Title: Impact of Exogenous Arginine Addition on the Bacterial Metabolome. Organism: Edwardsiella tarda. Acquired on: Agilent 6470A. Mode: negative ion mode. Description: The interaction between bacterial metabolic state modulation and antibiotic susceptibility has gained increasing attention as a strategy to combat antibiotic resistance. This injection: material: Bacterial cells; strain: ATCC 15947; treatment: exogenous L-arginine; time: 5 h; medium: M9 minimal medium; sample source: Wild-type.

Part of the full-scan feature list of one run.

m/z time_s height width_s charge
832.247 608 4.2e5 4 -
439.261 608 4.0e5 7 -
434.656 608 3.9e5 5 -
432.548 608 1.3e6 11 -
437.981 608 1.3e6 10 -
561.197 608 3.8e5 9 -
911.165 608 3.8e5 10 -
355.019 608 3.5e5 123 -
506.323 609 2.8e6 5 1
435.096 609 1.3e6 3 -
606.422 609 3.7e5 32 -
358.994 609 3.6e5 92 -
130.948 609 7.1e5 11 -
436.432 611 4.6e5 7 -
116.905 611 3.7e5 4 -
116.932 611 3.5e5 12 -
435.408 612 5.4e5 6 -
113.007 612 9.5e5 5 -
115.943 612 7.5e5 5 -
480.308 613 1.2e6 4 1
112.980 615 5.9e5 11 -
115.896 617 8.3e5 35 -
130.949 617 7.2e5 7 -
115.914 618 5.0e5 11 -
568.362 618 4.1e5 5 -
130.937 618 4.8e5 18 -
313.238 618 3.6e5 5 -
335.220 620 1.1e6 5 1
559.226 621 9.3e5 7 1
256.236 621 9.2e5 11 -
627.213 621 5.6e5 7 -
105.813 621 4.3e5 7 -
435.306 621 5.5e5 2 -
130.972 622 6.7e5 6 -
116.952 622 4.3e5 6 -
714.509 622 3.9e5 15 1
132.925 623 3.5e5 18 -
605.418 623 1.0e6 27 -
1013.587 623 9.7e5 17 -
248.967 623 4.2e5 45 -
438.999 623 3.7e5 12 -
267.239 623 3.4e5 9 -
493.209 624 1.5e6 10 -
167.010 624 7.2e5 8 -
535.176 624 6.8e5 8 -
1028.597 624 6.2e5 58 -
125.810 624 4.7e5 9 -
341.003 624 4.2e5 110 -
844.181 624 3.7e5 10 -
118.925 624 1.3e6 18 -
911.165 624 6.2e5 11 -
514.295 624 5.1e5 15 -
495.206 624 4.8e5 10 -
269.239 624 4.2e5 9 -
707.202 625 2.9e6 11 1
109.064 625 1.3e6 9 -
436.095 625 7.5e5 7 3
589.183 625 7.2e5 9 1
1014.590 625 4.9e5 15 -
109.066 625 4.3e5 11 -
623.303 625 3.5e5 61 -
503.033 625 3.3e5 6 -
437.982 625 2.3e6 4 -
432.547 625 2.3e6 5 -
893.495 625 1.1e6 6 1
115.924 625 9.9e5 14 -
871.513 625 9.1e5 6 1
436.088 625 8.2e5 7 3
433.542 625 5.5e5 4 -
558.283 625 4.4e5 9 -
226.994 625 3.9e5 117 -
593.208 625 3.5e5 8 -
633.196 625 3.2e5 9 -
775.190 626 1.5e6 11 1
355.157 626 1.1e6 5 1
843.177 626 9.5e5 11 -
115.943 626 7.6e5 6 -
459.195 626 7.4e5 4 -
384.161 626 7.1e5 6 -
391.208 626 6.3e5 5 -
527.183 626 5.7e5 4 -
979.152 626 4.6e5 11 -
961.481 626 4.5e5 8 1
565.209 626 4.4e5 9 -
128.072 626 3.6e5 45 -
494.212 626 3.5e5 9 -
595.169 626 3.4e5 4 -
435.328 627 6.8e5 5 -
561.198 627 6.1e5 11 -
629.185 627 5.4e5 11 -
118.925 628 1.2e6 9 -
435.207 628 1.0e6 4 -
435.196 628 9.0e5 11 -
116.932 628 3.8e5 18 -
112.963 629 7.7e5 14 -
424.246 630 5.9e5 6 -
503.256 630 4.6e5 2 -
130.970 631 7.2e5 18 -
576.295 631 6.4e5 14 -
115.942 631 7.7e5 6 -
436.272 631 7.7e5 6 -
577.276 631 3.7e5 9 -
112.980 632 5.3e5 9 -
323.013 632 3.8e5 107 -
693.472 633 4.3e5 23 -
112.962 633 1.0e6 3 -
115.896 633 8.0e5 2 -
113.008 633 7.6e5 4 -
116.905 633 4.4e5 8 -
403.306 634 2.2e6 5 1
116.931 636 4.2e5 7 -
701.438 636 4.0e5 39 1
1038.590 636 3.4e5 35 -
512.307 636 4.0e5 7 -
239.059 637 1.7e6 38 -
149.008 637 1.2e6 12 -
313.078 637 1.1e6 16 1
297.046 637 4.5e5 35 -
635.456 637 4.5e5 32 -
675.212 637 4.2e5 59 -
223.028 637 2.5e6 48 -
443.247 637 6.5e5 5 1
572.299 637 5.9e5 37 -
115.915 637 5.0e5 12 -
166.039 637 3.2e5 14 -
403.225 638 1.1e6 16 -
225.024 638 3.3e5 15 -
1037.586 639 5.8e5 32 -
491.239 640 2.4e6 10 1
559.226 640 7.2e5 11 -
224.027 640 4.0e5 26 -
435.268 640 6.7e5 6 -
182.987 640 4.4e5 83 -
627.214 640 4.0e5 10 -
118.925 641 1.2e6 8 -
773.589 642 1.9e6 11 1
115.915 642 4.8e5 7 -
190.927 643 2.1e6 2 -
462.878 643 5.9e5 2 -
530.865 643 4.7e5 7 -
598.853 643 3.8e5 11 -
492.774 643 1.5e6 28 2
457.225 643 4.1e5 5 -
440.223 643 3.6e5 5 -
130.991 643 3.5e5 129 -
130.949 644 7.9e5 9 -
393.277 644 5.9e5 5 -
489.277 645 2.1e6 10 1
130.937 645 5.2e5 23 -
112.981 645 6.4e5 10 -
653.230 645 5.5e5 10 1
585.242 646 1.0e6 10 1
283.110 646 9.3e5 10 -
115.897 646 8.0e5 8 -
130.915 646 6.4e5 11 -
116.904 646 4.5e5 13 -
281.248 646 2.7e6 11 1
115.915 646 4.6e5 6 -
112.962 647 1.2e6 8 -
115.896 647 7.8e5 8 -
721.218 647 3.3e5 10 -
118.925 648 1.1e6 6 -
702.509 649 2.5e6 11 1
115.898 653 6.2e5 4 -
1041.609 654 6.1e5 43 -
115.942 655 8.8e5 12 -
1062.588 655 5.3e5 40 -
116.950 655 5.0e5 18 -
115.915 655 5.0e5 10 -
384.948 655 4.9e5 7 -
142.995 655 3.3e5 108 -
1047.569 656 3.0e6 50 1
499.281 656 8.8e5 29 -
1039.602 657 2.9e6 46 1
317.951 657 2.3e6 58 -
385.938 657 1.7e6 60 -
521.913 657 1.3e6 53 -
1115.556 657 1.0e6 34 1
1061.584 657 8.2e5 44 -
130.914 657 6.1e5 4 -
1183.544 657 5.9e5 31 1
590.902 657 4.4e5 55 -
685.482 657 4.2e5 33 1
113.955 657 3.4e5 51 -
826.856 658 3.6e5 37 -
424.246 659 7.1e5 63 1
114.989 659 1.0e6 83 -
376.903 660 7.7e5 54 -
580.866 660 5.3e5 49 -
358.936 660 3.2e5 46 -
512.878 660 5.3e5 48 -
240.928 661 9.1e5 55 -
116.931 661 4.6e5 27 -
928.837 662 6.8e5 43 -
690.879 662 5.1e5 33 -
478.847 662 4.9e5 37 -
112.963 662 1.2e6 6 -
657.889 662 7.4e5 49 -
116.904 662 5.3e5 7 -
860.849 664 1.1e6 45 -
